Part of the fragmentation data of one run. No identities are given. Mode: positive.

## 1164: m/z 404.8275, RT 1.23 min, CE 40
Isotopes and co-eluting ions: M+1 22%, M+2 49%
strong (>30%): 122.925 236.905
medium (5-30%): 215.159 235.057 251.031 253.029 320.866
weak (<5%): 236.932 237.040 237.906 300.954

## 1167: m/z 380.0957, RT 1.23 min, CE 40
strong (>30%): 212.852
medium (5-30%): 124.923 210.971 216.932 250.808 380.098
weak (<5%): 122.925 208.973 209.977 296.812 297.029 300.968

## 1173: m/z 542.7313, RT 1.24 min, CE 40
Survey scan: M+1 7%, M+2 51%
strong (>30%): 122.925 206.886 290.847

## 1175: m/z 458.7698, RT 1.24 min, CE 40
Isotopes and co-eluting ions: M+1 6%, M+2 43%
strong (>30%): 122.925 206.886
medium (5-30%): 290.847
weak (<5%): 214.046

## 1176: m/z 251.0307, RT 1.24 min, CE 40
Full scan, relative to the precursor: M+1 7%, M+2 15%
strong (>30%): 251.031
medium (5-30%): 209.009
weak (<5%): 94.930 118.941 190.999 217.130 219.258 219.279

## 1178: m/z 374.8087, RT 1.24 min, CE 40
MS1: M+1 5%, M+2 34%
strong (>30%): 122.925 206.886
weak (<5%): 290.847

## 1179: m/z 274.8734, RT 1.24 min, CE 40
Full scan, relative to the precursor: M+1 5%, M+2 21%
strong (>30%): 122.925
medium (5-30%): 190.912
weak (<5%): 206.886

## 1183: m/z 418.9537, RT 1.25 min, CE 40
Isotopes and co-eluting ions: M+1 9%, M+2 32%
strong (>30%): 251.031
medium (5-30%): 250.808
weak (<5%): 136.940 209.009 252.034 334.770

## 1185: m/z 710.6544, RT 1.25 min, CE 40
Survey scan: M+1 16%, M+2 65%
strong (>30%): 122.925 206.885 290.848 300.965
medium (5-30%): 236.741 301.760 369.175

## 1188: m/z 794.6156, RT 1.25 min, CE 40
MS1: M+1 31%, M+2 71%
strong (>30%): 122.925 206.888 300.944 300.987 364.275 427.095 473.951 631.409 710.715
medium (5-30%): 192.136 290.851 766.938

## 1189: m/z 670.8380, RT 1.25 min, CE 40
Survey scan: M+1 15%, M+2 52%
strong (>30%): 214.025 251.031
medium (5-30%): 71.050 137.180 184.975 241.857 300.942 300.984 334.352 334.993

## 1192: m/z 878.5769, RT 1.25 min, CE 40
strong (>30%): 215.012 215.038 300.964
medium (5-30%): 118.078 287.689 422.355 515.611 827.230 853.442

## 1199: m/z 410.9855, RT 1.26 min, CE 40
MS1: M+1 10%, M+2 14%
strong (>30%): 230.922 410.985
medium (5-30%): 112.896 114.893 221.051 239.061 249.045 251.031 263.061 275.061 318.938
weak (<5%): 203.040 250.807 253.029

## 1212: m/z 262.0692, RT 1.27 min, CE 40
strong (>30%): 112.896 114.893
medium (5-30%): 84.081 202.910 262.069
weak (<5%): 70.066 98.097 130.087

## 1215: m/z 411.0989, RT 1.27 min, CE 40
strong (>30%): 112.896 221.051 230.922 263.061 275.061 318.938 411.094
medium (5-30%): 114.893 203.040 217.270 239.061 247.913 249.045 276.063

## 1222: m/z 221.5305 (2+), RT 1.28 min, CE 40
strong (>30%): 86.097 162.956
medium (5-30%): 58.066 185.093 213.584 300.969
weak (<5%): 62.439 71.073 74.061 102.055 104.107 132.066 157.098 213.559

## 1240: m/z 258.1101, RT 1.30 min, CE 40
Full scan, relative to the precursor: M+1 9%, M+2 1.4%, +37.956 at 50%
strong (>30%): 104.107 258.110
medium (5-30%): 60.082 86.097 125.000 184.074
weak (<5%): 98.985 105.111

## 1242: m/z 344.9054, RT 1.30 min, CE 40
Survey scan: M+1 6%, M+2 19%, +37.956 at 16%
strong (>30%): 212.852
weak (<5%): 208.973

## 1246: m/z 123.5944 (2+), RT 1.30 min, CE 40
strong (>30%): 78.063 117.103 183.149 214.646 214.671 229.155
medium (5-30%): 53.724 58.066 62.407 67.055 92.079 95.049 115.268 143.119

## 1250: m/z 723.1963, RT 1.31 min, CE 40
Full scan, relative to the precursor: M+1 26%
strong (>30%): 215.225 215.251
medium (5-30%): 60.004 104.107 116.153 145.121

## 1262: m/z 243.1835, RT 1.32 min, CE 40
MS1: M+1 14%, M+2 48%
strong (>30%): 104.107
weak (<5%): 98.985 142.087

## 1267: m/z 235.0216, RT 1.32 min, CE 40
strong (>30%): 118.086

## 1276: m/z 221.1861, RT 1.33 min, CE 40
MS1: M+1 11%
strong (>30%): 104.107

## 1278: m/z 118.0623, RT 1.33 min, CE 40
strong (>30%): 58.066 59.074

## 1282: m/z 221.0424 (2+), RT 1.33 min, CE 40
strong (>30%): 104.107

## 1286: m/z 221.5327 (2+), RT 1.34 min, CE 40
strong (>30%): 104.107
weak (<5%): 105.111 213.829

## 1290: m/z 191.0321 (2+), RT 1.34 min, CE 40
strong (>30%): 88.040 110.024 148.076 156.065
medium (5-30%): 76.040 84.045 118.086 128.070 134.045 145.063 156.029 173.057 174.077 216.607

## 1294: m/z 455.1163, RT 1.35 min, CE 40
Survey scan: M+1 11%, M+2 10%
strong (>30%): 455.116
weak (<5%): 112.896 214.104 216.964 216.983 300.955

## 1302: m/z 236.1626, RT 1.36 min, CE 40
strong (>30%): 118.086 119.090
weak (<5%): 120.091

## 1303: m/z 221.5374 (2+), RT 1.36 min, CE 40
strong (>30%): 104.107
weak (<5%): 105.111

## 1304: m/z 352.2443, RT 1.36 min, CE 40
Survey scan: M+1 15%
strong (>30%): 118.086
medium (5-30%): 235.165
weak (<5%): 119.090 214.208 214.235 272.065

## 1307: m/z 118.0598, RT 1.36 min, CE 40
strong (>30%): 58.066 59.074
weak (<5%): 78.035 94.905

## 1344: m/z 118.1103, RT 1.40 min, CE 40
strong (>30%): 58.066 59.074
medium (5-30%): 100.906

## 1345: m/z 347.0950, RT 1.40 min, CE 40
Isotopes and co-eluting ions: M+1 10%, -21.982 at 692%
strong (>30%): 136.062
medium (5-30%): 97.029 347.095

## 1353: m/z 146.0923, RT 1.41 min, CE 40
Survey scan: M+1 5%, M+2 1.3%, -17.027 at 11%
strong (>30%): 58.079 62.061 65.983 70.079 70.896 73.916 84.118 97.885 102.045 130.863 134.078 137.977 140.966 143.085

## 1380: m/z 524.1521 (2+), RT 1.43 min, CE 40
strong (>30%): 182.034 191.039 272.065 353.092 362.097 443.124 524.150
medium (5-30%): 85.029 127.039 170.997 200.045 261.029 434.118 443.625

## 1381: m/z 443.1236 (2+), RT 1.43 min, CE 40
strong (>30%): 191.039 272.065 362.097
medium (5-30%): 85.029 127.039 170.996 182.034 200.044 219.018 261.028 272.567 281.071 362.598 443.122

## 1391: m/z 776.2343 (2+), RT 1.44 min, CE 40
strong (>30%): 213.462 272.065 443.123 524.150
medium (5-30%): 127.039 146.023 182.034 191.039 281.070 300.980 362.096 434.120 443.623 524.650

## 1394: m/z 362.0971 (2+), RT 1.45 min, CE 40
strong (>30%): 85.029 191.039 200.044 272.065 281.071
medium (5-30%): 97.029 127.039 158.997 170.997 182.034 219.018 261.028 281.573 362.097

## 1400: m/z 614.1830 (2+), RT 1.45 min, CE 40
strong (>30%): 85.029 127.039 145.049 182.033 191.039 272.066 300.952 362.098 443.124
medium (5-30%): 97.029 200.044 231.043 279.001 443.623

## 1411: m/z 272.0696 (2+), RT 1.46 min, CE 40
strong (>30%): 110.072 182.034 191.039
medium (5-30%): 57.034 73.029 85.029 97.029 98.976 156.077 158.997 170.997 200.044 219.018 263.060

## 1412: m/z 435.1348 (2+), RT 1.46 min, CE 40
strong (>30%): 85.029 127.039 245.051 264.077 264.578
medium (5-30%): 69.034 97.029 145.050 155.019 183.050 191.070 273.082 305.071 354.108

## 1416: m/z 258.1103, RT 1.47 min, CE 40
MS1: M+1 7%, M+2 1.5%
strong (>30%): 104.107 258.110
medium (5-30%): 60.082 86.097 125.000 184.074
weak (<5%): 213.934

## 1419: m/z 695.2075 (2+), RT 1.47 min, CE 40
strong (>30%): 191.039 272.066 300.947 300.989 443.124 524.153 710.921
medium (5-30%): 139.122 157.463 261.028 443.627 524.654 704.999 1355.694

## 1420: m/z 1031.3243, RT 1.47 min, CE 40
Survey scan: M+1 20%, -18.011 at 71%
strong (>30%): 300.957 711.262
medium (5-30%): 365.106 496.787 527.160 567.882 727.276

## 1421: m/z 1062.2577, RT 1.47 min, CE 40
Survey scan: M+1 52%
strong (>30%): 216.575 300.958 396.036
medium (5-30%): 215.746 216.601

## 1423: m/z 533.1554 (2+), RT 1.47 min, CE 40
strong (>30%): 85.029 127.039 145.050 191.039 279.002 281.074 362.097
medium (5-30%): 97.029 163.060 200.044 236.991 339.022 362.599 399.043

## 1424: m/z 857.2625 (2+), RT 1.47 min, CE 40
strong (>30%): 215.174 215.200 300.956 353.093
medium (5-30%): 191.038 238.495 263.061 272.067 356.848 605.176 605.681 731.108 817.517 1563.257

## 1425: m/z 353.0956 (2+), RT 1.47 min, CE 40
strong (>30%): 182.033 191.039 272.065 353.092
medium (5-30%): 57.034 73.029 85.029 97.029 127.039 170.997 219.018 236.149 263.060 272.567

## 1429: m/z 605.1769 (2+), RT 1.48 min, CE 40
strong (>30%): 191.039 353.092
medium (5-30%): 85.029 97.029 127.039 170.997 182.034 182.997 200.044 201.007 214.115 263.060 272.065 353.594

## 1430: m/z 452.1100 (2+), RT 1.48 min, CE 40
strong (>30%): 85.029 127.039 145.050 279.001 281.052 339.022 399.044
medium (5-30%): 69.034 97.029 176.969 188.970 218.980 236.991 309.012

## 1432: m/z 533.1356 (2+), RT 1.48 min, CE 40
strong (>30%): 85.029 127.039 145.050 191.039 279.002 281.074 362.098
medium (5-30%): 97.029 163.060 200.044 236.991 339.023 362.599 399.043

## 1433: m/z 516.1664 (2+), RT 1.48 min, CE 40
strong (>30%): 85.029 97.029 127.039 145.050 155.019 245.051 264.077 305.072 345.103 354.108 435.134
medium (5-30%): 183.051 185.030 354.610

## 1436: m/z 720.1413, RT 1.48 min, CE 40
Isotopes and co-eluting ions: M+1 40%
strong (>30%): 186.970 275.993 277.000 300.965 396.035
medium (5-30%): 60.963 85.994 126.024 216.190 329.751 374.695

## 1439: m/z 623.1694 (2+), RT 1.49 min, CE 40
strong (>30%): 118.086 127.039 145.050 163.060
medium (5-30%): 91.039 97.029 119.090 128.042 146.053 164.064 300.958 325.111 326.115 710.688

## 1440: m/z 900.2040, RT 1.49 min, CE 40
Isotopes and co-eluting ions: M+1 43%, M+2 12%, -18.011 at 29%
strong (>30%): 300.948 300.990 711.847
medium (5-30%): 275.992 313.216 324.372 396.032 445.104

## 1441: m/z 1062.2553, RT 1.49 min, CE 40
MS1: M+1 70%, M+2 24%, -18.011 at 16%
strong (>30%): 300.973
medium (5-30%): 245.919 275.995 396.034 656.361 710.534

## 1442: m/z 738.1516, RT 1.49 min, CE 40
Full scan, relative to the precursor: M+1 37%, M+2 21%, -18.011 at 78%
strong (>30%): 62.886 77.903 118.086 275.996 300.957 396.032

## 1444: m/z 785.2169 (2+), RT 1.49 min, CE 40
strong (>30%): 213.526
medium (5-30%): 127.039 145.050 163.060 184.075 279.002 280.008 300.949 309.009 325.112 339.021 371.086 399.041 556.483

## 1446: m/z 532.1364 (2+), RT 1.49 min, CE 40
strong (>30%): 85.029 97.029 127.039 145.050 163.060 186.969 277.001 337.022 397.043
medium (5-30%): 174.969 198.969 276.003 279.001 280.052

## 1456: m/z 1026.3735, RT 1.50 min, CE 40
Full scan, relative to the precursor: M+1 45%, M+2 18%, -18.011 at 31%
strong (>30%): 300.979 710.638
medium (5-30%): 75.006 125.959 349.119 495.106 652.674 710.779 759.088

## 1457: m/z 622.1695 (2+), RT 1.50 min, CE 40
strong (>30%): 118.086 127.039 145.050 163.060
medium (5-30%): 91.039 97.029 217.670 217.696 325.114
weak (<5%): 109.028 289.093 300.975 785.893 866.375

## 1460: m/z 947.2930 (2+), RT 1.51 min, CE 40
strong (>30%): 300.979 710.860
medium (5-30%): 145.427 177.248 242.056 300.937 355.618 1281.964

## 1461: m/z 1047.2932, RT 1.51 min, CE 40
strong (>30%): 300.973
medium (5-30%): 98.115 102.054 215.767 258.831 305.219 434.989 499.074 709.646 791.943

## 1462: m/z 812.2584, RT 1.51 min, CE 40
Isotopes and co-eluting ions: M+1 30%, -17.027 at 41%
strong (>30%): 300.953 308.093 709.654
medium (5-30%): 170.959 179.050 264.778 295.783 763.422

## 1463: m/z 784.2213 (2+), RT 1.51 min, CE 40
strong (>30%): 127.039 145.050 163.060 184.073 277.000 300.947 300.990 325.112
medium (5-30%): 118.086 186.969 307.014 370.082 397.043 709.636

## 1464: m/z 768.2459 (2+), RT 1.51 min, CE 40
strong (>30%): 108.096 127.039 139.959 145.050 155.019 214.964 218.801 218.825 245.051 264.076 300.963 354.108 435.136 435.633

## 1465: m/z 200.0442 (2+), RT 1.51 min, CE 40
strong (>30%): 122.097 141.050 164.107 182.117 183.113
medium (5-30%): 72.081 84.045 85.029 98.976 110.976 136.112 156.074 170.997 215.929

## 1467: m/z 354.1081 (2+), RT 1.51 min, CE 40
strong (>30%): 69.034 85.029 97.029 127.039 143.019 145.050 183.051 245.051 263.061 264.078 272.065 272.567 273.081
medium (5-30%): 365.094

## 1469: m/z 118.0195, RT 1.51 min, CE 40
strong (>30%): 58.066 59.074
medium (5-30%): 50.075

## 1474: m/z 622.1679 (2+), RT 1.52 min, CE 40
strong (>30%): 118.086 127.039 145.050 163.060
medium (5-30%): 91.040 97.029 300.955 325.114 711.169
weak (<5%): 109.028 120.939 289.092 370.078 397.042

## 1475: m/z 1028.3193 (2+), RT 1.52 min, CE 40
strong (>30%): 300.940 300.984 711.144 711.279
medium (5-30%): 144.529 168.526 176.944 196.543 368.400 565.978 767.831

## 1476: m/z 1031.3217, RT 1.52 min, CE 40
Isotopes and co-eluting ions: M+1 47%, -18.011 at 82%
strong (>30%): 300.941 300.983 365.106 409.756 527.163 710.410 733.151 748.694
medium (5-30%): 463.850

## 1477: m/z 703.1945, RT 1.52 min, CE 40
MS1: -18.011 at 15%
strong (>30%): 216.797 216.823 300.974
medium (5-30%): 186.969 196.202

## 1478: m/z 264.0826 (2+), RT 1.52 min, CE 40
strong (>30%): 118.086 122.071
medium (5-30%): 81.045 85.029 97.029 119.090 127.039 144.048 146.093 147.097 155.019 174.045 183.050 245.051

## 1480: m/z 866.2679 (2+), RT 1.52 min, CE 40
strong (>30%): 221.560 221.582 300.939 300.987 542.347 705.185 709.812 1145.998

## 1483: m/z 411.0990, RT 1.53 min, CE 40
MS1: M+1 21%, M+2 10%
strong (>30%): 245.051
medium (5-30%): 101.009 143.019 155.019 161.030 167.019 173.030 185.030 197.030 246.052 249.045 275.060 305.072 365.093

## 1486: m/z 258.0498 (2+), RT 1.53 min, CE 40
strong (>30%): 104.107
medium (5-30%): 86.097 125.000 184.074
weak (<5%): 60.082 85.029 97.029

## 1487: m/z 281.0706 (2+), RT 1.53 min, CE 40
strong (>30%): 69.034 85.029 97.029 127.039 145.049 158.996 191.039 200.045 214.172 236.991 238.986 279.002
medium (5-30%): 73.029 182.033

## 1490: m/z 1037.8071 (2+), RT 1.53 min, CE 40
strong (>30%): 213.323
medium (5-30%): 202.063 300.978 1673.292
weak (<5%): 227.212 268.514 654.614

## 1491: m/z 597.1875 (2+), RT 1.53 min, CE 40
strong (>30%): 85.029 127.039 245.051 264.077 345.103
medium (5-30%): 97.029 145.050 174.045 183.050 213.292 213.330 345.604 434.623 515.647

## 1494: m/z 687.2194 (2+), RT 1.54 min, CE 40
strong (>30%): 136.076 165.054 182.081 183.085 216.169
medium (5-30%): 119.049 123.044 127.039 137.079 145.049 147.044 163.060 166.058 300.954

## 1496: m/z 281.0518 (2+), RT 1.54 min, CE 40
strong (>30%): 69.034 85.029 97.029 127.039 145.049 191.039 200.045 213.575 236.991 238.986 279.002
medium (5-30%): 73.029 98.976 158.996

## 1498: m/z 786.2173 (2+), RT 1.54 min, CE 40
strong (>30%): 184.073 217.657
medium (5-30%): 116.431 166.370 179.537 300.965 362.370 639.951 691.195 724.755 766.237 1398.334

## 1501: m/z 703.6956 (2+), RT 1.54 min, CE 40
strong (>30%): 213.443
medium (5-30%): 140.601 146.873 213.469 288.101 300.955 300.992 308.707 520.135 615.158 1272.323

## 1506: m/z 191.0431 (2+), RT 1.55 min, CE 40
strong (>30%): 62.061 84.045 85.029 98.976 110.013 119.018 128.071 146.023 148.076 174.076 176.997
medium (5-30%): 110.976 130.050 130.979

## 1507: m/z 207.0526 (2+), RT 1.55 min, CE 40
strong (>30%): 85.029 98.976 110.976 119.049 146.023 147.044 161.060 164.071 170.997 175.039 189.007 189.055 215.391
medium (5-30%): 97.029

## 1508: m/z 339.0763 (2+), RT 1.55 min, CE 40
strong (>30%): 188.969 272.065 279.001
medium (5-30%): 85.029 97.029 176.969 182.033 191.039 216.304 218.980 219.017 236.991 272.567 309.009

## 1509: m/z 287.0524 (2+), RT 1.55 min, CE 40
strong (>30%): 69.034 85.029 97.029 98.976 119.018 127.039 206.026 217.229
medium (5-30%): 145.050 174.019 186.076 197.021 287.053 291.004

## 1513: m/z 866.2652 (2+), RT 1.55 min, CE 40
strong (>30%): 221.558 221.579 300.923 300.979 750.462 855.284 1472.091
medium (5-30%): 230.138 1294.937

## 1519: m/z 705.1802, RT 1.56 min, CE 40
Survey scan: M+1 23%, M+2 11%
strong (>30%): 214.973 705.184
medium (5-30%): 214.947 300.965 363.068 381.080 543.130
weak (<5%): 54.953 96.985 224.254 278.303 335.747 391.746 492.719

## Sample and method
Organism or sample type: Triticum aestivum
Mass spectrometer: Thermo Q Exactive HF-X Orbitrap
Run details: extract: 80% methanol; method: positive polarity, C18; strain: Zhoumai 22; material: grain; cultivar: ZM22; sample source: wheat grains
Dataset: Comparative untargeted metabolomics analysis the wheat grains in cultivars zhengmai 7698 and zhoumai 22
